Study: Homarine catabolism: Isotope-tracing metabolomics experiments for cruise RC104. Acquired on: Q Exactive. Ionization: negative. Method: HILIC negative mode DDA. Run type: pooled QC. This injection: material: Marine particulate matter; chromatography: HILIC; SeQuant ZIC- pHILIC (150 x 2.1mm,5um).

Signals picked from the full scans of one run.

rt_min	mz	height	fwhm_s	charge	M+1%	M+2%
21.31	61.1149	7.7e4	7	-	-	-
21.31	61.0256	1.7e4	52	-	-	-
21.33	263.9115	3.0e4	49	-	-	-
21.33	157.0107	1.6e4	21	-	-	-
21.33	143.0702	1.3e4	21	-	-	-
21.35	176.0569	2.3e4	39	-	-	-
21.35	123.0381	1.9e4	27	-	-	-
21.35	319.8848	1.6e4	12	-	-	-
21.35	118.0034	1.6e4	33	-	-	-
21.40	121.0281	3.2e4	10	-	-	-
21.40	255.9229	2.1e4	16	-	-	-
21.40	232.9643	1.7e4	22	-	-	-
21.40	102.0184	1.6e4	16	-	-	-
21.40	199.9375	1.6e4	21	-	-	-
21.40	227.0573	1.5e4	14	-	-	-
21.42	76.9867	5.1e4	9	-	-	-
21.42	168.0769	1.9e4	19	-	-	-
21.42	172.0700	1.7e4	9	-	-	-
21.42	61.0036	1.5e4	32	-	-	-
21.42	96.0316	1.3e4	22	-	-	-
21.42	237.0889	1.3e4	14	-	-	-
21.42	106.0475	1.2e4	9	-	-	-
21.44	311.8963	1.9e4	27	-	-	-
21.44	122.0235	1.6e4	60	-	-	-
21.44	80.0241	1.3e4	13	-	-	-
21.44	119.0431	1.2e4	19	-	-	-
21.46	143.0451	1.6e4	22	-	-	-
21.46	241.0838	1.4e4	51	-	-	-
21.48	199.0730	1.3e4	14	-	-	-
21.48	165.0407	1.2e4	9	-	-	-
21.51	212.0182	3.1e4	22	-	-	-
21.51	121.0282	3.1e4	12	-	-	-
21.51	212.2366	2.8e4	12	-	-	-
21.51	262.9119	1.6e4	11	-	-	-
21.51	156.9385	1.4e4	18	-	-	-
21.53	98.9477	1.4e4	47	-	-	-
21.53	274.9091	1.4e4	22	-	-	-
21.55	238.9482	2.4e4	37	-	-	-
21.55	185.0461	1.6e4	27	-	-	-
21.57	208.9492	3.1e4	10	-	-	-
21.57	162.0775	2.3e4	47	-	-	-
21.57	159.0302	1.9e4	25	-	-	-
21.57	254.9126	1.6e4	41	-	-	-
21.57	105.9346	1.5e4	51	-	-	-
21.57	137.0709	1.3e4	43	-	-	-
21.59	107.0367	3.1e4	60	-	-	-
21.59	153.0659	1.8e4	27	-	-	-
21.59	318.8862	1.7e4	24	-	-	-
21.59	124.0140	1.7e4	6	-	-	-
21.59	225.0887	1.6e4	24	-	-	-
21.59	136.0141	1.6e4	28	-	-	-
21.59	212.1230	1.4e4	138	-	-	-
21.59	124.0585	1.3e4	17	-	-	-
21.61	258.9439	2.3e4	72	-	-	-
21.61	61.0023	1.9e4	80	-	-	-
21.61	244.9250	1.6e4	15	-	-	-
21.61	235.1209	1.4e4	13	-	-	-
21.61	199.1696	1.3e4	30	-	-	-
21.63	106.0477	2.2e4	18	-	-	-
21.63	136.9484	1.4e4	49	-	-	-
21.63	127.0137	1.3e4	52	-	-	-
21.63	82.0479	1.2e4	39	-	-	-
21.65	256.9464	5.1e4	429	-	-	-
21.65	190.9179	1.9e4	39	-	-	-
21.67	255.9228	2.0e4	26	-	-	-
21.67	262.9014	1.6e4	9	-	-	-
21.67	211.0666	1.4e4	16	-	-	-
21.67	253.9240	1.2e4	8	-	-	-
21.70	76.9867	9.0e4	6	-	-	-
21.70	208.9492	2.9e4	12	-	-	-
21.70	264.9105	1.5e4	7	-	-	-
21.70	92.9586	1.5e4	8	-	-	-
21.72	61.0164	5.3e4	17	-	-	-
21.72	156.9074	2.1e4	49	-	-	-
21.72	340.9161	1.6e4	94	-	-	-
21.72	117.0908	1.3e4	7	-	-	-
21.77	262.9124	1.6e4	12	-	-	-
21.77	262.4135	1.6e4	20	-	-	-
21.77	227.0572	1.5e4	23	-	-	-
21.77	207.9483	1.5e4	26	-	-	-
21.79	61.0168	7.4e4	7	-	-	-
21.79	146.0461	2.1e4	30	-	-	-
21.79	192.0772	1.5e4	34	-	-	-
21.81	212.0938	8.0e4	9	-	-	-
21.81	74.9966	1.4e4	45	-	-	-
21.81	256.2360	1.3e4	14	-	-	-
21.81	194.0563	1.2e4	11	-	-	-
21.83	167.0565	1.8e4	19	-	-	-
21.83	83.9928	1.7e4	110	-	-	-
21.83	311.8968	1.3e4	6	-	-	-
21.85	208.9491	3.2e4	5	-	-	-
21.87	141.0003	7.7e4	65	-	-	-
21.87	121.0282	3.7e4	17	-	-	-
21.87	61.0362	3.2e4	16	-	-	-
21.87	172.9694	1.5e4	20	-	-	-
21.89	212.0546	8.2e4	8	-	-	-
21.89	61.9980	3.1e4	64	-	-	-
21.91	225.0888	1.9e4	29	-	-	-
21.91	143.0451	1.8e4	10	-	-	-
21.91	137.0709	1.8e4	34	-	-	-
21.91	218.0679	1.7e4	30	-	-	-
21.91	139.0138	1.4e4	11	-	-	-
21.91	199.1696	1.4e4	13	-	-	-
21.91	232.9643	1.4e4	47	-	-	-
21.91	124.0392	1.3e4	23	-	-	-
21.91	74.9884	1.3e4	42	-	-	-
21.94	88.0027	1.9e4	74	-	-	-
21.96	217.0724	2.0e4	63	-	-	-
21.96	123.0664	1.5e4	22	-	-	-
21.96	226.0728	1.4e4	10	-	-	-
21.96	255.0997	1.4e4	27	-	-	-
21.96	136.0140	1.3e4	7	-	-	-
21.98	121.0282	2.8e4	17	-	-	-
22.01	212.0167	3.2e4	42	-	-	-
22.01	264.4120	2.0e4	118	-	-	-
22.01	152.0819	1.3e4	8	-	-	-
22.03	61.1150	9.3e4	5	-	-	-
22.03	212.8744	4.4e4	13	-	-	-
22.03	211.2789	4.2e4	13	-	-	-
22.03	253.9241	1.5e4	33	-	-	-
22.04	172.0700	1.3e4	30	-	-	-
22.06	61.0165	9.2e4	5	-	-	-
22.06	211.9114	3.3e4	14	-	-	-
22.06	208.9492	3.2e4	9	-	-	-
22.09	241.9228	2.5e4	25	-	-	-
22.09	157.0107	1.7e4	30	-	-	-
22.09	251.9206	1.4e4	6	-	-	-
22.09	164.0569	1.4e4	60	-	-	-
22.11	61.1151	9.4e4	13	-	-	-
22.11	123.6825	1.2e4	9	-	-	-
22.15	118.0034	2.2e4	30	-	-	-
22.15	167.0565	2.0e4	17	-	-	-
22.15	200.9530	1.7e4	13	-	-	-
22.15	93.0274	1.6e4	18	-	-	-
22.15	108.0271	1.5e4	10	-	-	-
22.18	181.0722	2.1e4	21	-	-	-
22.18	254.9229	2.0e4	12	-	-	-
22.18	93.0445	2.0e4	67	-	-	-
22.18	187.9582	2.0e4	11	-	-	-
22.18	232.0835	2.0e4	20	-	-	-
22.18	121.0588	1.9e4	44	-	-	-
22.18	220.0834	1.7e4	21	-	-	-
22.18	61.0030	1.5e4	61	-	-	-
22.18	340.9161	1.3e4	52	-	-	-
22.18	163.0503	1.2e4	16	-	-	-
22.20	204.0883	2.0e4	76	-	-	-
22.20	176.0569	2.0e4	13	-	-	-
22.20	156.9385	1.9e4	19	-	-	-
22.22	112.0027	2.1e4	24	-	-	-
22.22	165.0408	2.0e4	22	-	-	-
22.22	264.4119	2.0e4	21	-	-	-
22.22	148.0618	1.8e4	40	-	-	-
22.25	211.0619	1.4e4	26	-	-	-
22.27	199.0730	1.3e4	16	-	-	-
22.29	82.0479	1.5e4	15	-	-	-
22.31	143.0452	1.9e4	34	-	-	-
22.34	61.1149	7.7e4	8	-	-	-
22.34	212.8743	4.5e4	41	-	-	-
22.34	122.0235	1.5e4	29	-	-	-
22.34	221.9431	1.3e4	9	-	-	-
22.34	92.0129	1.3e4	21	-	-	-
22.35	211.2783	4.2e4	13	-	-	-
22.35	190.9178	2.0e4	37	-	-	-
22.37	243.0996	2.0e4	14	-	-	-
22.37	123.0663	1.5e4	26	-	-	-
22.40	199.1695	1.3e4	16	-	-	-
22.40	143.0702	1.3e4	23	-	-	-
22.40	256.2361	1.2e4	14	-	-	-
22.42	212.0188	2.7e4	22	-	-	-
22.44	61.1150	9.3e4	16	-	-	-
22.44	230.1042	1.8e4	30	-	-	-
22.44	194.9693	1.8e4	25	-	-	-
22.44	142.0610	1.6e4	13	-	-	-
22.44	96.0316	1.6e4	27	-	-	-
22.44	311.3979	1.4e4	26	-	-	-
22.46	271.9005	2.0e4	18	-	-	-
22.46	116.9583	2.0e4	92	-	-	-
22.46	146.0964	1.8e4	144	-	-	-
22.46	215.0820	1.5e4	13	-	-	-
22.46	139.0138	1.4e4	19	-	-	-
22.46	154.0248	1.3e4	13	-	-	-
22.48	61.0174	7.0e4	5	-	-	-
22.48	208.9490	2.3e4	8	-	-	-
22.48	189.0410	1.3e4	9	-	-	-
22.48	155.0354	1.3e4	9	-	-	-
22.51	61.0203	1.5e4	14	-	-	-
22.51	212.0254	1.5e4	44	-	-	-
22.51	181.0722	1.4e4	21	-	-	-
22.53	166.9513	1.6e4	20	-	-	-
22.55	219.0882	2.1e4	53	-	-	-
22.55	80.0241	1.4e4	15	-	-	-
22.55	241.0838	1.4e4	24	-	-	-
22.57	61.0166	7.6e4	7	-	-	-
22.59	274.9089	1.2e4	14	-	-	-
22.61	171.1381	1.6e4	68	-	-	-
22.64	232.9643	1.9e4	18	-	-	-
22.65	61.0003	8.9e4	13	-	-	-
22.65	211.2790	4.6e4	16	-	-	-
22.65	107.0367	3.4e4	59	-	-	-
22.65	262.4135	1.6e4	18	-	-	-
